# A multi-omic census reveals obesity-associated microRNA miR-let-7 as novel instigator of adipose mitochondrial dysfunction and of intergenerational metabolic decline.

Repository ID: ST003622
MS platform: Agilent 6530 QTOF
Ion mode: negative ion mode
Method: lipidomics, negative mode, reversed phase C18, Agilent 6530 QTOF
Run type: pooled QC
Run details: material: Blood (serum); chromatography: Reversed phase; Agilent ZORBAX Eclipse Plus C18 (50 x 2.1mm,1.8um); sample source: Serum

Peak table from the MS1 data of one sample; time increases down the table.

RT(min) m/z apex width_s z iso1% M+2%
3.02 735.465 9.1e2 5 - - -
3.02 1057.681 9.0e2 4 - - -
3.03 609.440 2.1e3 4 1 38 -
3.03 351.222 1.8e3 5 - - -
3.03 811.676 1.7e3 4 1 65 -
3.03 276.992 1.6e3 40 - - -
3.03 861.470 1.6e3 5 1 61 -
3.03 341.111 1.6e3 9 - - -
3.03 975.681 1.4e3 4 1 63 -
3.03 887.663 1.3e3 3 - - -
3.03 376.102 1.2e3 24 - - -
3.03 969.666 1.2e3 4 1 63 -
3.03 578.232 1.1e3 5 - - -
3.03 479.249 1.1e3 4 - - -
3.03 699.462 1.1e3 6 - - -
3.03 493.253 1.0e3 5 - - -
3.03 689.469 9.7e2 4 - - -
3.03 631.428 9.5e2 5 - - -
3.05 313.192 1.4e3 5 - - -
3.05 116.972 1.3e3 16 - - -
3.05 454.118 1.1e3 6 - - -
3.05 392.211 9.9e2 5 - - -
3.05 747.250 9.7e2 8 - - -
3.07 665.250 1.6e3 7 - - -
3.07 306.025 1.2e3 30 - - -
3.07 750.531 1.2e3 6 1 55 -
3.07 469.256 1.2e3 4 - - -
3.07 422.133 1.0e3 8 - - -
3.10 227.201 1.7e3 36 1 24 -
3.10 641.413 1.6e3 9 - - -
3.10 59.098 1.2e3 37 - - -
3.10 340.218 9.4e2 1 - - -
3.10 217.123 9.3e2 2 - - -
3.11 509.331 1.5e3 4 - - -
3.11 113.072 1.4e3 7 - - -
3.11 415.305 9.0e2 26 - - -
3.11 242.176 1.2e3 4 - - -
3.11 101.002 1.1e3 46 - - -
3.11 119.154 1.1e3 14 - - -
3.12 545.013 1.4e3 9 - - -
3.13 762.534 1.3e3 6 - - -
3.13 551.030 1.1e3 9 - - -
3.13 759.497 9.5e2 4 - - -
3.14 309.176 1.8e3 27 - - -
3.14 499.172 1.5e3 5 - - -
3.14 197.050 9.4e2 20 - - -
3.14 589.432 1.5e3 9 - - -
3.15 538.382 1.2e3 7 - - -
3.15 291.196 1.0e3 1 - - -
3.16 59.099 1.1e3 11 - - -
3.19 400.143 1.3e3 3 - - -
3.19 493.253 1.0e3 5 1 37 -
3.19 224.028 9.6e2 4 - - -
3.19 349.236 2.1e3 8 - - -
3.19 546.418 1.4e3 5 1 42 -
3.19 633.483 1.1e3 4 - - -
3.19 291.201 1.0e3 2 - - -
3.19 989.486 9.1e2 6 - - -
3.19 641.470 1.2e3 3 - - -
3.19 505.266 1.1e3 8 1 45 -
3.20 495.367 1.5e3 6 - - -
3.20 150.999 1.2e3 12 - - -
3.20 529.267 1.1e3 3 - - -
3.20 776.543 1.0e3 6 1 63 -
3.20 727.491 1.0e3 5 - - -
3.20 780.539 1.7e3 8 1 55 -
3.20 431.235 1.6e3 6 - - -
3.20 341.203 1.1e3 9 - - -
3.20 513.239 9.2e2 8 - - -
3.21 423.269 2.0e3 8 - - -
3.21 780.546 1.8e3 7 1 51 -
3.21 691.263 1.6e3 9 - - -
3.21 1129.714 1.6e3 5 - - -
3.21 341.109 1.4e3 10 - - -
3.21 805.986 1.1e3 15 - - -
3.21 489.281 1.0e3 5 - - -
3.21 499.225 2.2e3 6 1 44 -
3.21 1053.728 2.1e3 5 1 63 26
3.21 543.233 1.4e3 6 - - -
3.21 417.315 1.1e3 7 - - -
3.21 448.237 1.1e3 5 - - -
3.21 585.747 1.0e3 3 - - -
3.21 670.487 9.2e2 5 - - -
3.21 364.408 2.0e3 7 - - -
3.21 377.237 1.9e3 7 - - -
3.21 965.708 1.8e3 4 1 63 30
3.21 1047.712 1.8e3 3 1 59 -
3.21 913.499 1.7e3 6 1 51 -
3.21 421.214 1.4e3 6 - - -
3.21 1135.729 1.2e3 5 1 77 -
3.21 581.230 1.2e3 7 - - -
3.21 441.253 1.1e3 17 - - -
3.21 503.215 9.9e2 6 - - -
3.21 601.460 9.1e2 4 - - -
3.22 907.482 2.2e3 6 1 54 25
3.22 622.380 1.9e3 6 - - -
3.22 387.255 1.7e3 6 - - -
3.22 610.264 1.5e3 8 1 40 -
3.22 475.263 1.4e3 7 1 32 -
3.22 683.465 1.3e3 4 - - -
3.22 559.468 1.3e3 8 - - -
3.22 623.371 1.2e3 6 - - -
3.22 767.247 1.2e3 11 - - -
3.22 1130.718 1.0e3 5 - - -
3.22 609.477 9.4e2 8 - - -
3.22 684.462 9.3e2 7 - - -
3.24 685.246 2.1e3 9 1 35 -
3.24 647.419 1.2e3 5 1 46 -
3.28 239.092 1.2e3 5 - - -
3.28 101.001 1.0e3 9 - - -
3.29 422.136 1.0e3 11 - - -
3.29 225.004 9.3e2 6 - - -
3.30 419.237 1.2e3 7 - - -
3.31 634.471 1.3e3 7 1 49 -
3.31 291.200 1.0e3 12 - - -
3.31 119.125 2.0e3 51 - - -
3.31 241.217 1.7e3 22 1 29 -
3.31 847.555 1.4e3 5 1 44 -
3.32 119.154 1.2e3 1 - - -
3.32 499.171 1.2e3 2 - - -
3.32 767.554 1.3e3 5 - - -
3.32 224.023 1.0e3 5 - - -
3.33 544.385 1.5e3 4 - - -
3.33 495.368 1.0e3 5 - - -
3.34 495.363 1.1e3 5 1 49 -
3.34 130.944 9.6e2 5 - - -
3.34 607.423 1.3e3 5 1 50 -
3.34 101.004 1.2e3 5 - - -
3.36 790.563 9.3e2 5 - - -
3.37 351.251 1.9e3 5 - - -
3.37 489.279 1.6e3 36 - - -
3.37 59.099 9.9e2 7 - - -
3.37 592.448 9.8e2 7 - - -
3.37 495.271 9.2e2 3 - - -
3.37 293.176 1.5e3 3 - - -
3.37 671.451 9.8e2 5 - - -
3.37 130.945 9.2e2 1 - - -
3.38 671.445 1.3e3 4 - - -
3.38 353.204 1.1e3 7 - - -
3.38 672.451 1.0e3 4 - - -
3.38 642.438 9.9e2 6 1 55 -
3.38 277.185 9.8e2 15 - - -
3.39 113.073 1.5e3 7 - - -
3.39 621.000 9.1e2 14 - - -
3.39 499.170 1.6e3 7 - - -
3.40 333.275 1.2e3 2 - - -
3.40 573.436 1.2e3 4 1 54 -
3.40 465.307 9.5e2 20 - - -
3.40 365.265 9.5e2 6 - - -
3.41 306.028 1.3e3 18 - - -
3.42 421.157 1.5e3 21 - - -
3.42 101.000 9.9e2 7 - - -
3.42 446.203 1.5e3 3 - - -
3.43 217.123 9.0e2 3 - - -
3.45 471.271 1.2e3 4 - - -
3.45 638.438 1.8e3 6 1 34 -
3.45 353.203 1.2e3 10 - - -
3.45 687.459 1.2e3 10 - - -
3.45 686.464 1.8e3 5 - - -
3.45 241.219 1.5e3 2 - - -
3.45 374.993 9.4e2 29 - - -
3.46 165.041 2.2e3 5 - - -
3.46 225.061 1.7e3 4 - - -
3.46 446.205 1.6e3 7 - - -
3.47 315.077 9.1e2 3 - - -
3.47 1002.523 9.2e2 7 - - -
3.47 113.100 9.1e2 7 - - -
3.48 113.072 1.4e3 3 - - -
3.48 499.172 1.6e3 8 - - -
3.48 314.079 1.1e3 4 - - -
3.49 341.110 9.5e2 9 - - -
3.49 225.005 1.1e3 4 - - -
3.49 101.005 9.6e2 3 - - -
3.49 277.182 9.5e2 3 - - -
3.49 197.963 1.4e3 15 - - -
3.50 309.175 1.4e3 7 - - -
3.51 365.263 1.0e3 5 - - -
3.51 633.033 9.2e2 25 - - -
3.52 1370.779 2.2e3 5 - - -
3.53 130.945 9.7e2 24 - - -
3.53 225.003 9.8e2 2 - - -
3.53 233.028 9.0e2 22 - - -
3.54 1371.782 1.5e3 4 1 58 -
3.54 657.456 2.0e3 7 1 43 -
3.55 119.156 1.1e3 3 - - -
3.55 805.985 1.0e3 21 - - -
3.55 277.184 9.2e2 2 - - -
3.56 575.711 1.4e3 4 - - -
3.56 296.268 1.1e3 6 - - -
3.57 224.025 1.4e3 11 - - -
3.58 627.428 9.8e2 5 - - -
3.58 639.409 1.1e3 4 - - -
3.59 628.453 9.9e2 5 - - -
3.60 59.098 1.0e3 11 - - -
3.61 700.480 1.9e3 7 - - -
3.61 197.052 9.9e2 2 - - -
3.61 155.002 9.5e2 4 - - -
3.63 415.305 9.5e2 25 - - -
3.63 374.994 9.5e2 14 - - -
3.63 701.481 9.2e2 7 - - -
3.64 630.476 1.3e3 6 1 50 -
3.66 130.943 9.2e2 2 - - -
3.66 121.030 1.2e3 2 - - -
3.66 197.961 1.2e3 3 - - -
3.66 423.316 1.1e3 3 - - -
3.67 113.072 1.6e3 12 - - -
3.67 423.311 9.9e2 5 - - -
3.67 357.278 2.0e3 6 - - -
3.67 309.177 1.4e3 5 - - -
3.68 373.012 1.0e3 13 - - -
3.69 677.432 1.1e3 6 - - -
3.70 291.200 1.1e3 21 - - -
3.71 239.093 1.6e3 4 - - -
3.71 306.027 1.0e3 27 - - -
3.71 293.178 2.1e3 31 - - -
3.71 523.256 1.8e3 6 1 39 -
3.71 368.242 1.6e3 4 - - -
3.71 753.524 1.3e3 4 - - -
3.71 601.471 1.1e3 2 - - -
3.71 605.259 1.8e3 5 - - -
3.71 422.138 1.0e3 10 - - -
3.71 501.243 9.9e2 6 - - -
3.72 381.240 1.3e3 5 - - -
3.72 351.251 1.2e3 5 - - -
3.72 419.239 2.2e3 6 - - -
3.72 693.279 1.2e3 6 1 47 -
3.72 669.452 1.1e3 3 - - -
3.74 687.263 1.6e3 5 - - -
3.74 612.466 1.4e3 8 - - -
3.75 533.306 1.1e3 4 - - -
3.75 277.184 1.1e3 11 - - -
3.76 225.005 1.1e3 15 - - -
3.77 425.304 1.7e3 4 - - -
3.77 276.992 1.5e3 34 - - -
3.77 227.199 9.8e2 6 - - -
3.77 333.280 1.6e3 7 - - -
3.77 353.203 1.2e3 11 - - -
3.78 59.099 1.0e3 1 - - -
3.78 645.507 1.5e3 4 1 44 25
3.78 239.096 1.4e3 2 - - -
3.79 224.029 1.0e3 2 - - -
3.79 227.128 1.0e3 4 - - -
3.79 376.100 9.8e2 9 - - -
3.79 855.503 1.0e3 12 1 57 -
3.80 421.156 1.4e3 10 - - -
3.80 197.964 1.1e3 3 - - -
3.80 398.301 9.6e2 3 - - -
3.80 224.024 1.3e3 11 - - -
3.81 778.514 1.4e3 3 - - -
3.82 130.943 1.1e3 6 - - -
3.82 227.201 9.2e2 12 - - -
3.82 1004.538 9.1e2 6 1 53 -
3.82 792.578 1.1e3 3 - - -
3.82 337.232 1.1e3 10 - - -
3.83 389.296 1.5e3 15 - - -
3.84 181.070 1.0e3 13 - - -
3.85 113.072 1.5e3 6 - - -
3.85 239.089 1.5e3 2 - - -
3.85 589.661 1.8e3 3 - - -
3.85 473.286 1.8e3 5 1 40 -
3.86 709.020 9.2e2 6 - - -
3.86 421.160 1.2e3 1 - - -
3.86 589.736 1.0e3 1 - - -
3.87 465.308 1.1e3 11 - - -
3.87 601.468 1.6e3 15 - - -
3.87 363.251 1.0e3 8 - - -
3.87 555.290 9.2e2 4 - - -
3.88 631.479 1.8e3 6 - - -
3.88 422.137 9.2e2 1 - - -
3.88 807.503 1.3e3 6 - - -
3.89 233.030 9.2e2 13 - - -
3.89 225.003 9.0e2 2 - - -
3.91 606.363 9.3e2 5 - - -
3.91 714.503 1.5e3 6 - - -
3.91 305.217 9.9e2 4 - - -
3.91 657.361 9.8e2 3 - - -
3.92 633.034 1.1e3 19 - - -
3.93 197.963 1.0e3 15 - - -
3.93 341.110 1.2e3 7 - - -
3.94 762.509 1.2e3 5 - - -
3.94 297.279 1.1e3 2 - - -
3.94 217.123 9.2e2 5 - - -
3.94 709.019 9.5e2 16 - - -
3.94 359.295 1.3e3 3 - - -
3.95 239.093 1.5e3 7 - - -
3.95 291.008 1.4e3 46 - - -
3.96 551.031 1.6e3 52 - - -
3.96 738.507 1.5e3 8 1 60 -
3.97 874.588 1.6e3 5 1 53 24
3.98 545.014 1.7e3 81 - - -
3.98 305.214 1.0e3 6 - - -
3.98 376.101 9.8e2 14 - - -
3.98 313.079 1.6e3 5 - - -
3.98 101.002 1.3e3 29 - - -
3.98 793.166 1.0e3 3 1 64 84
3.98 158.938 9.3e2 18 - - -
3.99 225.061 1.1e3 4 - - -
3.99 165.041 1.1e3 5 - - -
3.99 225.005 1.0e3 5 - - -
4.01 373.011 9.5e2 15 - - -
4.02 306.026 1.1e3 11 - - -
4.02 197.048 1.0e3 4 - - -
4.02 734.553 1.8e3 5 1 30 -
4.02 353.204 1.0e3 4 - - -
4.03 456.997 9.4e2 12 - - -
4.03 430.155 9.3e2 8 - - -
4.03 224.026 1.7e3 15 - - -
4.03 763.555 9.3e2 5 - - -
4.04 626.481 1.2e3 7 - - -
4.04 59.098 1.1e3 25 - - -
4.04 761.555 1.0e3 4 - - -
4.05 150.999 1.1e3 18 - - -
4.06 666.469 1.6e3 6 1 55 -
4.07 499.171 1.6e3 52 - - -
4.07 233.029 1.0e3 3 - - -
4.07 113.101 9.2e2 27 - - -
4.07 197.963 1.1e3 9 - - -
4.07 155.002 1.0e3 2 - - -
4.07 740.523 1.3e3 8 1 54 -
4.08 1081.692 1.3e3 2 1 76 -
4.08 422.133 1.1e3 3 - - -
4.08 997.525 9.0e2 6 - - -
4.09 1081.700 1.3e3 5 1 76 25
4.09 225.003 1.2e3 2 - - -
4.09 836.530 1.2e3 4 - - -
4.10 764.525 2.0e3 6 - - -
4.11 423.326 1.5e3 7 - - -
4.11 788.522 1.1e3 8 - - -
4.11 197.050 1.1e3 8 - - -
4.11 101.934 1.0e3 6 - - -
4.11 397.330 9.9e2 11 - - -
4.12 174.003 1.3e3 49 - - -
4.12 337.230 9.8e2 16 - - -
4.12 765.528 9.4e2 8 - - -
4.12 291.199 1.5e3 17 - - -
4.12 335.294 1.1e3 5 - - -
4.12 130.944 1.0e3 27 - - -
4.12 446.204 1.9e3 34 - - -
4.12 353.202 1.4e3 24 - - -
4.12 305.216 1.3e3 32 - - -
4.13 686.520 1.5e3 5 1 44 22
4.13 1225.741 1.0e3 5 - - -
4.13 397.226 1.0e3 6 - - -
4.13 311.167 9.2e2 5 - - -
4.13 1103.527 1.5e3 5 1 61 -
4.14 1021.523 2.0e3 5 1 69 -
4.14 376.100 1.2e3 12 - - -
4.14 1119.495 1.0e3 4 1 59 -
4.14 421.157 1.8e3 17 - - -
4.14 454.117 1.3e3 10 - - -
4.14 277.182 1.5e3 4 - - -
4.14 1226.741 9.1e2 5 - - -
4.14 423.149 9.0e2 2 - - -
4.15 918.613 1.5e3 6 1 53 -
4.15 101.001 1.1e3 9 - - -
4.15 277.187 1.0e3 2 - - -
4.15 181.071 9.7e2 2 - - -
4.15 309.176 1.7e3 23 - - -
4.15 1037.490 1.0e3 5 - - -
4.15 1015.506 9.1e2 5 1 89 -
4.16 422.136 1.3e3 2 - - -
4.17 119.157 1.1e3 3 - - -
4.17 718.545 9.5e2 6 - - -
4.17 397.332 9.2e2 10 - - -
4.18 684.484 1.0e3 4 - - -
4.19 1005.575 9.0e2 7 1 67 -
4.19 113.072 1.5e3 7 - - -
4.19 225.003 1.2e3 7 - - -
4.20 923.583 1.9e3 7 1 55 43
4.20 116.971 9.9e2 3 - - -
4.20 401.133 9.9e2 5 - - -
4.21 489.278 1.5e3 21 - - -
4.21 1001.607 1.8e3 6 1 42 -
4.21 551.028 1.1e3 4 - - -
4.23 941.535 1.9e3 14 1 47 -
4.23 239.096 1.7e3 6 - - -
4.23 461.362 1.3e3 8 - - -
4.23 1002.608 9.2e2 6 - - -
4.26 907.533 1.8e3 7 - - -
4.26 277.183 1.0e3 13 - - -
4.27 907.539 1.3e3 3 1 61 38
4.27 217.123 9.2e2 3 - - -
4.27 309.175 1.6e3 11 - - -
4.27 421.159 1.3e3 6 - - -
4.27 101.000 1.2e3 3 - - -
4.27 1047.540 1.2e3 5 1 72 -
4.28 966.542 2.2e3 5 1 42 19
4.28 225.007 1.1e3 2 - - -
4.28 712.533 9.6e2 6 - - -
4.29 116.972 1.3e3 16 - - -
4.29 341.111 1.5e3 22 - - -
4.29 197.964 1.1e3 6 - - -
4.29 805.985 9.9e2 14 - - -
4.29 224.026 1.3e3 15 - - -
4.29 181.072 9.9e2 3 - - -
4.30 829.567 1.1e3 6 - - -
4.30 422.137 1.2e3 8 - - -
4.32 401.138 9.1e2 5 - - -
4.32 777.575 1.7e3 6 1 54 -
4.32 769.504 1.4e3 4 1 51 -
